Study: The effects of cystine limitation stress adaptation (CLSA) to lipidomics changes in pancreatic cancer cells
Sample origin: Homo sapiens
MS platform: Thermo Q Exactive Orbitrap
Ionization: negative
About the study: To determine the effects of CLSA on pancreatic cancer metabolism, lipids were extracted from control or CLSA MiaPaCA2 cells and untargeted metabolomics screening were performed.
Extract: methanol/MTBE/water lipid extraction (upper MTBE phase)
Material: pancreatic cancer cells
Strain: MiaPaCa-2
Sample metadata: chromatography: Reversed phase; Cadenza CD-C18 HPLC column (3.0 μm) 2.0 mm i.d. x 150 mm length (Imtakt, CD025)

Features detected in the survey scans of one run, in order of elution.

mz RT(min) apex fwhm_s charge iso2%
784.517 20.62 2.3e6 12 1 -
889.584 20.62 2.1e6 19 1 19
792.582 20.67 6.8e6 11 1 -
726.548 20.67 4.7e6 18 1 12
770.567 20.67 8.8e5 13 - -
750.550 20.70 3.9e7 11 1 -
774.550 20.70 1.8e7 11 1 22
690.513 20.70 1.3e7 11 1 10
738.548 20.70 3.9e6 11 1 -
764.565 20.70 2.8e6 11 1 -
866.634 20.70 2.1e6 13 1 -
908.645 20.70 1.5e6 13 1 18
853.651 20.70 1.1e6 13 - -
714.548 20.70 7.6e5 11 - -
814.602 20.75 3.0e6 17 1 -
844.614 20.80 1.3e7 14 1 15
856.614 20.80 6.5e6 14 1 17
772.600 20.80 4.9e6 12 1 -
814.565 20.80 3.8e6 14 1 15
882.629 20.80 3.6e6 14 1 17
838.604 20.80 1.9e6 12 1 -
901.587 20.80 1.3e6 12 1 -
780.558 20.80 8.5e5 17 1 -
778.581 20.84 1.2e7 11 1 13
596.527 20.84 7.4e6 11 1 -
741.324 20.84 6.9e6 11 1 -
584.527 20.84 2.7e6 14 1 -
688.532 20.84 2.7e6 11 1 -
724.334 20.84 2.4e6 11 - -
724.533 20.84 2.1e6 11 1 -
863.572 20.90 4.8e7 14 1 14
742.543 20.90 3.8e7 11 1 11
818.596 20.90 2.1e7 19 1 14
788.586 20.90 1.5e7 11 1 -
145.052 20.90 1.5e6 28 - -
611.493 20.90 1.0e6 13 - -
931.558 20.90 8.6e5 11 1 -
810.531 20.90 8.5e5 13 1 -
837.557 20.99 8.4e6 10 1 13
231.932 20.99 3.1e6 18 - -
235.926 20.99 1.6e6 13 - -
249.978 20.99 1.4e6 10 - -
752.566 21.02 7.9e7 10 1 12
776.564 21.02 1.9e7 13 1 -
775.555 21.02 1.5e7 13 - -
816.617 21.02 1.0e7 14 1 -
889.587 21.02 5.0e6 13 1 15
820.552 21.02 8.1e5 10 1 -
568.533 21.02 7.8e5 10 - -
788.550 21.05 6.8e7 14 1 11
762.571 21.05 1.6e7 12 1 10
730.543 21.05 2.1e6 16 - -
840.619 21.11 7.5e6 11 1 16
866.635 21.11 2.1e6 14 1 17
792.579 21.13 3.3e6 8 1 44
821.596 21.13 1.2e6 13 1 -
777.619 21.13 8.6e5 10 1 -
790.602 21.17 9.8e7 16 1 13
762.535 21.17 4.1e6 10 1 -
779.585 21.17 2.4e6 11 1 -
814.565 21.17 1.8e6 10 1 -
858.591 21.17 1.8e6 13 1 -
882.629 21.21 2.5e6 9 1 19
749.540 21.21 9.5e5 9 - -
802.565 21.21 7.5e5 12 1 -
768.560 21.23 1.8e7 12 1 13
756.561 21.23 6.3e6 12 1 15
750.550 21.27 3.2e7 10 1 -
726.548 21.27 7.0e6 15 1 -
764.587 21.29 1.3e8 12 1 12
780.558 21.29 9.5e5 9 - -
832.573 21.34 2.3e6 12 1 15
764.659 21.34 7.9e5 10 - -
700.533 21.38 4.1e7 12 1 -
768.522 21.38 8.7e5 12 1 -
730.543 21.44 2.1e7 12 1 11
728.564 21.49 1.0e7 15 1 9
752.566 21.53 3.5e7 14 1 13
778.581 21.53 2.1e7 12 1 15
674.518 21.53 3.3e6 12 1 -
740.563 21.53 1.1e6 12 1 -
820.552 21.53 9.6e5 9 1 -
704.527 21.53 7.1e5 12 1 -
858.630 21.59 2.4e7 14 1 16
915.602 21.59 7.0e5 17 1 -
794.576 21.64 2.0e7 11 1 14
702.549 21.67 5.2e7 17 1 10
770.537 21.67 1.1e6 16 1 16
1176.766 21.72 9.1e5 28 1 26
610.545 21.76 2.6e7 12 1 9
768.560 21.76 3.5e6 12 1 -
884.644 21.76 9.3e5 21 1 25
676.533 21.82 5.8e6 11 1 15
820.591 21.82 1.6e6 13 1 15
832.612 21.86 9.5e7 19 1 14
868.650 21.86 5.1e6 14 1 17
829.649 21.86 2.9e6 16 1 13
900.601 21.86 2.3e6 19 1 14
842.635 21.86 2.0e6 14 1 16
766.581 21.86 1.5e6 14 1 9
